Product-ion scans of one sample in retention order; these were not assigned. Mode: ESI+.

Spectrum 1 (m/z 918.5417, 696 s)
134.9787  4, 135.0037  4, 146.9861  66, 158.9703  26, 159.9700  4, 226.8634  5, 226.9519  100, 227.9447  4, 270.9758  6, 286.9858  5, 294.8989  8, 294.9390  14, 321.2203  5, 441.2438  4, 467.2545  4, 577.5193  19, 578.4746  6, 599.4135  7, 599.5031  30, 600.4431  4, 600.5048  20, 644.5511  10, 644.5899  14, 645.6047  5, 674.9844  4, 723.5005  60, 724.4935  25, 751.5975  6, 782.4362  11, 782.5624  95, 782.6730  7, 783.5773  41, 784.5582  20, 785.5529  5, 850.7026  4, 915.6497  4

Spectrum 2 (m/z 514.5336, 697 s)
161.9738  4, 176.0680  7, 228.1960  4, 256.2721  15, 283.2607  17, 512.4991  8, 514.5303  100

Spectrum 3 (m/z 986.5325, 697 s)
135.0099  5, 146.9879  10, 158.9681  21, 165.0021  4, 173.0211  5, 226.9541  100, 227.9449  5, 270.9602  10, 294.9459  8, 298.0255  4, 337.1487  5, 362.9206  4, 363.2841  5, 365.1391  5, 577.4688  4, 577.5340  6, 578.5175  8, 599.4014  4, 599.5098  11, 600.4496  8, 600.4908  5, 644.5999  7, 646.5952  4, 723.4811  20, 723.5038  23, 724.5005  9, 725.5022  5, 782.5620  84, 783.4805  16, 783.5659  39, 784.5662  12, 850.5175  5, 850.6837  7, 851.5351  4, 917.4870  5, 983.7477  4

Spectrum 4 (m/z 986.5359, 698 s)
135.0025  7, 146.9852  15, 158.9686  23, 226.9512  51, 264.9697  3, 270.9796  7, 294.9373  3, 358.9390  3, 577.5140  10, 579.5167  4, 599.4637  12, 599.5091  16, 600.4805  7, 601.5021  4, 644.5415  7, 644.6033  9, 670.6379  5, 671.5342  4, 671.5938  4, 697.4854  3, 723.4813  23, 724.4126  4, 724.5112  12, 725.5320  4, 780.5478  5, 781.5658  4, 782.3306  4, 782.3826  7, 782.4297  10, 782.5676  100, 783.5637  44, 784.5204  7, 784.5835  13, 848.5316  5, 850.5554  10, 917.4981  5

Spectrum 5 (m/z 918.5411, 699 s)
135.0070  7, 146.9520  7, 146.9839  32, 158.9655  23, 165.0014  9, 226.9540  64, 227.9573  9, 283.0171  9, 286.9885  6, 294.9416  9, 304.9919  4, 467.2327  5, 526.3197  4, 577.5109  10, 578.5083  4, 599.3768  4, 599.5000  39, 600.4998  23, 601.5151  7, 644.5870  7, 723.3871  5, 723.4943  35, 724.4256  5, 724.4940  20, 725.5032  5, 782.4055  5, 782.4524  8, 782.5665  100, 783.4091  5, 783.5746  37, 784.5228  4, 784.5764  13, 850.5594  3, 851.5634  4, 915.6483  4, 916.6711  6

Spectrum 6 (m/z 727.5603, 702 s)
97.0666  2, 120.9702  3, 123.1245  4, 146.9837  17, 150.1414  2, 160.0117  2, 184.0392  2, 184.0736  16, 211.0820  2, 357.1885  2, 359.1561  7, 359.2183  100, 360.2199  16, 361.2204  4, 369.3575  2, 370.3469  2, 520.4525  3, 520.5070  4, 542.3509  2, 542.4888  47, 543.4965  19, 544.5010  7, 656.5851  3, 666.4064  5, 666.4764  21, 667.4041  2, 667.4536  4, 667.4934  11, 668.4112  3, 668.4922  5, 685.3263  3, 685.4376  10, 686.4231  4, 724.5367  3, 725.5449  8, 727.5604  39

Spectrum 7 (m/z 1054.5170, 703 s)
146.9868  13, 158.9566  9, 198.9637  5, 226.9545  44, 286.9825  5, 294.9372  9, 327.3056  5, 362.8887  5, 430.9043  6, 599.4202  5, 599.4958  17, 670.6099  6, 723.3934  9, 723.4343  12, 723.4772  17, 724.4956  11, 758.5599  4, 782.3163  5, 782.3826  8, 782.5679  100, 783.4298  5, 783.5017  13, 783.5571  46, 784.5436  15, 833.5549  7, 850.5534  8

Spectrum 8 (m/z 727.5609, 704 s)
105.0756  4, 120.9679  3, 146.9841  25, 147.1252  3, 149.1295  4, 161.1398  3, 164.9966  3, 184.0781  21, 185.0811  3, 191.1770  3, 245.1129  4, 359.1241  3, 359.2167  100, 360.2137  24, 361.2356  9, 369.3498  5, 521.5126  3, 542.3727  6, 542.4875  51, 543.4794  20, 544.4962  4, 657.5969  3, 660.6125  2, 666.3198  5, 666.4835  25, 667.3522  3, 667.4442  9, 667.4913  20, 668.4846  5, 669.4893  2, 682.4885  3, 685.4042  9, 685.4346  12, 686.4177  4, 725.5446  12, 727.5569  43

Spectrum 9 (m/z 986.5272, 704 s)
146.9857  33, 158.9589  3, 158.9726  6, 226.9495  24, 270.9807  6, 294.9293  4, 323.1725  3, 478.3282  4, 497.3919  9, 577.5198  8, 599.3503  4, 599.4996  16, 600.5054  9, 601.4881  4, 601.5387  4, 645.6074  4, 723.4826  24, 724.1635  3, 724.4851  18, 725.5225  4, 757.5383  3, 782.4697  20, 782.5566  100, 783.4365  4, 783.4874  5, 783.5680  54, 784.5753  25, 850.5585  5, 850.6143  3, 851.5667  3, 917.4988  3

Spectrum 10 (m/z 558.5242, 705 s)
135.0119  3, 176.0564  3, 540.5556  4, 558.5200  100

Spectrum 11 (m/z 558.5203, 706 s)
95.0647  2, 176.0739  2, 177.0400  2, 184.9048  3, 540.5504  2, 555.3839  2, 556.4889  3, 556.5433  2, 556.5878  3, 558.5228  100

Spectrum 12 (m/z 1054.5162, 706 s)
146.9856  35, 148.9909  5, 158.9710  6, 226.9479  24, 228.9583  6, 243.9258  6, 270.9720  8, 362.9240  11, 430.9254  7, 599.5040  23, 600.4964  8, 676.4172  5, 723.4529  19, 723.4995  26, 724.4955  16, 750.5118  6, 781.5030  6, 782.3400  5, 782.3977  13, 782.5646  100, 783.4324  7, 783.5718  70, 783.6713  6, 784.5383  14, 785.5862  7, 808.5954  7, 832.5869  7, 850.5482  7, 851.5626  13, 983.7522  6

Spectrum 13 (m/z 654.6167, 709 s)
176.0648  6, 194.0737  2, 226.9535  2, 243.9450  2, 264.2803  4, 310.3268  2, 451.2518  3, 652.5705  3, 652.6188  2, 654.6179  100

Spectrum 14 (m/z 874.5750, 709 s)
135.1175  4, 146.9831  31, 158.9665  76, 162.0592  6, 176.0552  5, 226.9530  100, 227.9533  13, 298.1706  7, 356.0685  5, 443.2647  4, 526.3301  6, 603.4860  4, 603.5220  6, 604.5479  5, 625.4578  9, 625.5197  16, 626.5013  8, 670.4421  5, 670.5923  31, 671.5776  14, 671.6179  10, 672.6097  6, 681.4803  4, 688.4698  4, 726.5271  5, 749.4918  8, 750.4643  6, 782.5450  4, 783.5013  5, 808.5903  45, 809.5628  16, 809.6133  10, 810.5652  5

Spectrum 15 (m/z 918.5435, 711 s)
146.9866  76, 158.9688  9, 164.9931  6, 168.9591  3, 226.9530  22, 283.0311  3, 286.9748  4, 441.2448  3, 467.2324  4, 577.5209  20, 578.4817  3, 578.5259  4, 579.5107  6, 597.4802  4, 599.4044  6, 599.5048  44, 600.2615  3, 600.4976  16, 601.4739  4, 601.5448  3, 644.5818  5, 645.4743  3, 645.6033  3, 711.5361  3, 720.5430  3, 723.3875  4, 723.4881  46, 724.3903  3, 724.4890  15, 725.4864  9, 782.5671  100, 783.4804  8, 783.5813  35, 784.5753  16, 785.4937  4, 850.5667  4

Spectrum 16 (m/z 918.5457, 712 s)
109.0928  2, 132.9487  2, 132.9834  2, 146.9551  6, 146.9857  69, 147.9946  4, 158.9693  8, 164.9958  6, 226.9528  19, 227.9586  3, 283.0238  3, 286.9291  3, 286.9911  8, 467.2472  5, 526.3121  2, 577.4438  4, 577.5243  16, 578.5152  9, 599.5032  39, 600.4938  14, 601.5129  3, 625.5247  3, 723.4949  41, 724.4052  3, 724.4744  14, 725.5076  4, 780.5942  3, 782.4091  4, 782.4711  12, 782.5702  100, 783.5653  41, 784.5621  14, 785.5900  3, 808.5812  2, 832.4954  2, 850.5870  2

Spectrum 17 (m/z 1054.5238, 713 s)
146.9883  14, 158.9659  6, 226.9512  40, 227.9615  5, 269.9827  6, 294.9507  5, 376.9337  5, 410.2819  5, 430.9065  5, 577.5175  7, 599.4193  4, 599.4705  9, 600.5040  5, 670.6099  5, 723.3729  4, 723.4882  23, 724.4519  5, 724.4990  15, 725.5455  5, 780.5618  6, 782.5682  100, 783.4018  6, 783.5652  59, 784.4738  6, 784.5640  15, 822.4970  4, 845.5782  5, 850.5655  10, 851.5490  11, 856.5859  5, 963.5021  5

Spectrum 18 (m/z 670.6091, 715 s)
158.9717  1, 226.9484  1, 303.1852  1, 331.2010  1, 394.1031  1, 602.5213  1, 605.5179  1, 667.5357  2, 668.5563  1, 668.5926  2, 670.6068  100

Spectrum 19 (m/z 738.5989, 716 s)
125.0052  3, 184.0743  73, 185.0771  15, 226.9250  3, 226.9570  11, 371.2374  3, 464.3232  3, 600.5045  3, 670.4290  4, 670.6091  100, 671.6154  37, 672.6191  56, 673.4886  3, 673.5502  5, 673.6320  14, 681.4530  4, 735.5295  4

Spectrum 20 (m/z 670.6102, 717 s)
128.1425  2, 158.9620  3, 174.1606  1, 200.1350  1, 226.9520  1, 300.2753  1, 449.2518  1, 465.1931  1, 602.5952  1, 603.4924  1, 605.5330  3, 643.6564  1, 653.5660  1, 654.5648  1, 667.6169  1, 670.6082  100

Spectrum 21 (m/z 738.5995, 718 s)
124.9964  4, 135.0051  5, 146.9883  6, 184.0733  66, 185.0779  15, 226.9530  11, 230.9844  3, 314.2907  3, 367.2162  4, 371.2013  4, 431.2629  3, 434.2323  4, 465.9418  3, 535.5081  5, 670.4628  6, 670.5280  19, 670.6105  100, 671.3834  4, 671.5079  5, 671.5972  41, 672.5381  10, 672.6279  84, 673.5189  3, 673.6205  32, 674.6412  6, 735.5826  4

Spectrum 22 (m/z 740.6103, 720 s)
146.9816  12, 155.1917  4, 184.0477  5, 184.0769  60, 185.0665  4, 186.0825  11, 196.0750  4, 226.9504  6, 239.1566  3, 375.2037  4, 535.4020  5, 537.4832  3, 542.4788  4, 543.5191  4, 559.4758  4, 603.5621  3, 605.5073  8, 605.5515  13, 606.5256  6, 607.5306  4, 670.4560  10, 670.6066  61, 671.4987  5, 671.6113  43, 672.5237  10, 672.6182  100, 673.5150  7, 673.5546  12, 673.6223  44, 674.5688  6, 674.6223  10, 681.4741  4, 682.4971  4, 738.5492  4, 738.5917  3

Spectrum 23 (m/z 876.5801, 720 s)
146.9542  7, 146.9865  62, 158.9364  7, 158.9676  58, 159.9703  14, 226.9519  100, 283.0184  6, 286.9810  9, 298.1643  8, 429.3032  5, 441.1158  5, 599.4953  5, 603.5351  7, 604.5314  9, 621.4966  5, 625.5137  35, 626.5097  12, 670.6100  14, 671.5790  9, 672.6052  8, 673.6218  6, 683.4539  5, 749.4952  24, 750.3621  5, 750.5093  10, 751.5372  7, 782.5449  6, 793.4863  12, 807.5604  7, 808.5846  37, 809.5774  31, 810.5797  12, 811.5877  8

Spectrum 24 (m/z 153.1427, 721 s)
95.0708  4, 96.0863  5, 112.0940  8, 122.1062  5, 125.1138  14, 153.1423  100

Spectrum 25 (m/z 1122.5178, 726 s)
133.0638  6, 146.9771  8, 226.9537  19, 287.0013  7, 326.9444  6, 341.0622  6, 362.9223  6, 430.9204  8, 437.1826  6, 577.5152  10, 599.4420  6, 599.4951  18, 600.5162  9, 666.5035  8, 667.4826  6, 697.4795  8, 723.5048  23, 724.5033  8, 725.4630  7, 725.5495  17, 735.5436  6, 756.5482  7, 782.4078  8, 782.4714  12, 782.5637  100, 783.4454  7, 783.5724  63, 784.5798  14, 808.5673  9, 809.5861  9, 833.5181  7, 850.5211  7, 850.5729  15, 851.5195  6, 851.5935  9, 918.4986  6

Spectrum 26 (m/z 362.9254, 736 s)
158.9412  12, 158.9690  100, 184.0751  4, 185.0789  4, 218.1722  4, 226.9501  26, 233.0977  4

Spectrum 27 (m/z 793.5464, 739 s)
109.1090  4, 146.9852  60, 158.9644  4, 164.9946  8, 184.0750  100, 185.0776  10, 200.9483  7, 226.9460  12, 336.9268  5, 502.5072  4, 542.3829  4, 542.4815  64, 543.4901  30, 544.5034  19, 545.5208  4, 577.5120  5, 589.5273  6, 599.5045  5, 611.5118  8, 625.5194  5, 666.3443  4, 666.4783  77, 667.4907  36, 668.4888  22, 669.4849  10, 724.4991  5, 725.5551  62, 726.5559  23, 727.4638  5, 727.5615  16, 728.5874  5, 735.5065  5, 736.4949  6, 782.5280  4, 782.5718  6, 783.5878  4

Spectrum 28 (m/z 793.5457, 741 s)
121.1100  3, 146.9869  29, 158.9703  5, 164.9940  5, 184.0755  100, 185.0781  10, 226.9558  5, 283.0257  3, 462.1753  3, 521.2778  3, 537.2762  3, 542.3389  4, 542.3915  5, 542.4924  33, 543.4929  26, 544.4933  10, 577.5021  3, 580.5013  2, 590.4840  3, 600.4998  3, 611.5146  8, 653.5497  3, 666.3724  6, 666.4864  44, 667.4257  8, 667.4835  19, 668.4974  8, 669.4350  3, 669.5081  6, 723.5083  3, 725.5593  30, 726.5525  12, 727.5704  9, 735.4729  4, 782.5099  5, 782.5615  5

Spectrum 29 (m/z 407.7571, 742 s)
125.0010  11, 163.0206  28, 167.0382  10, 171.0095  9, 173.0323  7, 178.9890  8, 181.0299  20, 184.0698  39, 185.0159  6, 188.9690  7, 189.0062  12, 203.0252  14, 240.0981  11, 256.0055  15, 274.0160  8, 307.1445  7, 329.1796  7, 330.0284  11, 331.2201  23, 333.3009  6, 333.3264  9, 335.1282  9, 335.1650  47, 336.1694  11, 337.1852  36, 338.1754  8, 339.1814  9, 345.2013  8, 347.1811  14, 353.1756  36, 354.1963  19, 355.1911  100, 356.1925  23, 360.3335  7, 362.3517  13, 365.1899  13

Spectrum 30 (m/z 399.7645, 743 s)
104.1113  6, 115.9680  6, 125.0069  7, 133.9752  8, 149.9960  4, 163.0163  9, 177.9895  4, 181.0287  5, 182.0282  4, 184.0148  4, 184.0748  100, 185.0807  8, 193.0483  4, 213.9683  4, 214.9390  8, 216.9835  7, 222.0392  4, 223.0884  4, 237.9903  5, 254.0106  4, 256.0048  45, 264.2713  20, 268.1423  4, 274.0114  23, 310.1870  4, 313.1964  4, 321.2058  8, 331.2126  24, 332.2163  4, 339.2218  50, 340.2218  11, 357.2269  24, 358.2184  5, 370.2309  5, 380.2532  4, 389.2311  5

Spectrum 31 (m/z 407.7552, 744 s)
95.0855  6, 125.0045  13, 163.0200  27, 181.0279  24, 184.0784  24, 191.0017  7, 205.0299  6, 240.1032  7, 247.0519  6, 253.0657  6, 256.0046  16, 269.0883  7, 282.8954  6, 313.1979  6, 326.1689  6, 327.1576  16, 327.1979  6, 329.1861  6, 330.0389  11, 331.1713  8, 331.2141  13, 333.1664  10, 335.1688  29, 336.1664  11, 337.1780  39, 347.1821  20, 353.1721  20, 354.1922  10, 355.0869  6, 355.1286  6, 355.1921  100, 356.1953  31, 357.1948  10, 365.1968  7, 366.1933  6, 377.2127  8

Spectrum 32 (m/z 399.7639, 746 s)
109.1107  8, 115.9531  7, 115.9666  12, 125.0012  14, 131.9791  10, 133.9691  21, 163.0224  12, 177.9850  7, 181.0318  9, 184.0739  100, 185.0803  15, 194.9325  8, 214.9414  18, 216.9845  7, 238.0054  10, 239.9810  12, 240.0069  9, 253.0918  7, 255.0143  6, 256.0056  86, 264.2694  17, 273.0104  6, 274.0130  37, 297.0223  7, 311.1866  7, 313.1988  21, 321.2115  17, 328.1962  8, 331.2168  38, 332.2158  9, 339.1705  11, 339.2210  91, 340.2192  14, 357.1841  11, 357.2329  50, 358.2349  8

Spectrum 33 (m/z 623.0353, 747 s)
125.9957  4, 204.9768  4, 247.9356  4, 269.9410  6, 287.9489  5, 289.9248  6, 289.9509  5, 290.9250  5, 291.9367  7, 309.9492  4, 311.9530  4, 329.9658  4, 331.9551  14, 351.9620  10, 352.9474  5, 353.9529  8, 373.9460  4, 391.9767  4, 393.9677  22, 395.9716  6, 411.9769  5, 413.9824  12, 415.9741  22, 416.9377  4, 455.9864  18, 456.9978  4, 457.9856  11, 475.9965  23, 477.9862  46, 478.9975  4, 540.0076  100, 541.0109  13, 558.0179  39, 559.0190  4, 602.0264  4, 623.0331  88

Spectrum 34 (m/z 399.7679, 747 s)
95.0957  9, 113.9731  7, 115.9678  13, 117.9636  8, 125.0073  14, 131.9755  9, 133.9767  40, 151.9840  13, 163.0215  8, 181.0363  11, 184.0773  100, 185.0754  9, 214.9436  10, 224.1102  7, 237.9622  8, 237.9922  9, 254.0081  14, 256.0063  88, 258.0505  8, 262.2547  7, 264.2518  11, 264.2763  18, 265.2704  8, 269.1410  7, 273.9871  9, 274.0187  13, 313.2071  15, 321.2152  8, 322.2137  9, 331.2121  40, 332.2190  9, 339.2237  74, 340.2045  8, 340.2300  10, 355.2086  7, 357.2329  45

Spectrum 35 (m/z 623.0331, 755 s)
125.9962  3, 204.9747  4, 245.9353  3, 248.9838  4, 269.9417  4, 274.9323  4, 287.9509  7, 289.9441  7, 290.9299  5, 291.9368  5, 292.9298  3, 311.9417  3, 329.9601  4, 331.9547  15, 333.9458  4, 351.9624  7, 352.9511  3, 353.9576  6, 373.9697  5, 391.9710  4, 393.9694  23, 395.9651  5, 411.9815  3, 413.9793  18, 415.9731  18, 416.9575  4, 455.9867  21, 457.9821  6, 475.9933  24, 477.9902  35, 478.9962  5, 540.0064  100, 541.0082  13, 558.0183  37, 559.0193  4, 623.0328  88

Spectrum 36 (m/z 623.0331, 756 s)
125.9977  5, 245.9369  4, 248.9808  5, 269.9358  4, 287.9438  7, 289.9436  10, 290.9294  6, 291.9376  4, 309.9549  4, 329.9575  5, 331.9562  13, 333.9494  5, 349.9581  4, 351.9593  10, 352.9418  5, 353.9555  6, 371.9688  4, 373.9618  6, 393.9739  30, 395.9650  6, 411.9862  5, 413.9723  16, 415.9706  19, 416.9580  5, 455.9875  19, 457.9805  9, 475.9949  28, 477.9315  6, 477.9890  44, 478.9851  7, 496.0064  5, 540.0063  100, 541.0098  13, 558.0142  40, 559.0233  6, 623.0299  99

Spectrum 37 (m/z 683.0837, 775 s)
289.9429  3, 355.0798  4, 359.0311  11, 360.0105  4, 540.0024  8, 557.9742  3, 621.8993  4, 622.0300  100, 623.0417  14, 623.9930  4, 624.0311  3

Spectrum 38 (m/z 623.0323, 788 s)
269.9360  5, 287.9478  4, 289.9442  7, 290.9307  4, 291.9389  5, 311.9442  4, 329.9586  5, 331.9535  15, 333.9520  4, 349.9642  4, 351.9610  8, 353.9548  7, 373.9627  5, 391.9717  3, 393.9717  22, 395.9672  5, 413.9768  15, 415.9741  16, 455.9894  23, 457.9826  6, 475.9943  24, 477.9884  40, 478.9907  6, 540.0060  100, 541.0103  13, 558.0191  34, 559.0182  4, 623.0314  93

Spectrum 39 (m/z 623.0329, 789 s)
245.9394  5, 269.9369  5, 287.9478  5, 289.9424  8, 290.9261  4, 309.9489  4, 311.9480  4, 329.9578  4, 331.9510  15, 333.9460  4, 351.9601  9, 352.9455  3, 353.9516  6, 373.9674  5, 393.9715  24, 395.9629  4, 413.9763  15, 415.9716  14, 455.9875  23, 457.9755  4, 475.9949  23, 476.9928  4, 477.9887  38, 478.9883  5, 540.0062  100, 541.0066  14, 558.0166  36, 559.0255  4, 623.0327  95

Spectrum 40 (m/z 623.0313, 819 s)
269.9390  5, 287.9491  4, 289.9456  7, 290.9265  5, 291.9415  5, 292.9261  3, 309.9526  3, 311.9479  5, 329.9600  4, 331.9533  13, 333.9511  4, 351.9590  9, 353.9521  5, 373.9664  5, 393.9708  23, 395.9675  4, 411.9821  3, 413.9777  17, 414.9693  4, 415.9726  16, 416.9632  4, 455.9869  24, 457.9850  8, 475.9911  23, 476.9945  3, 477.9893  42, 478.9911  5, 540.0066  100, 541.0067  13, 558.0156  33, 559.0200  4, 623.0319  97

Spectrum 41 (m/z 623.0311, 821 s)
125.9957  4, 245.9384  3, 269.9353  4, 287.9493  7, 289.9419  8, 290.9269  4, 291.9411  5, 329.9557  5, 331.9521  13, 333.9481  5, 349.9636  3, 351.9611  12, 352.9492  3, 353.9579  5, 373.9641  4, 391.9751  4, 393.9710  23, 395.9615  4, 411.9824  3, 413.9752  16, 415.9743  14, 455.9879  25, 457.9868  7, 475.9923  23, 476.9881  4, 477.9887  44, 478.9843  5, 540.0058  100, 541.0063  13, 558.0167  35, 559.0234  3, 623.0311  92

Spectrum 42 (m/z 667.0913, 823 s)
299.0629  2, 393.9500  2, 415.9741  2, 457.9892  2, 477.9932  3, 540.0133  10, 558.0258  3, 621.8472  3, 622.0307  100, 622.9370  2, 623.0203  15

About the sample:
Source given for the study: animalia
Acquired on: maXis
Preparation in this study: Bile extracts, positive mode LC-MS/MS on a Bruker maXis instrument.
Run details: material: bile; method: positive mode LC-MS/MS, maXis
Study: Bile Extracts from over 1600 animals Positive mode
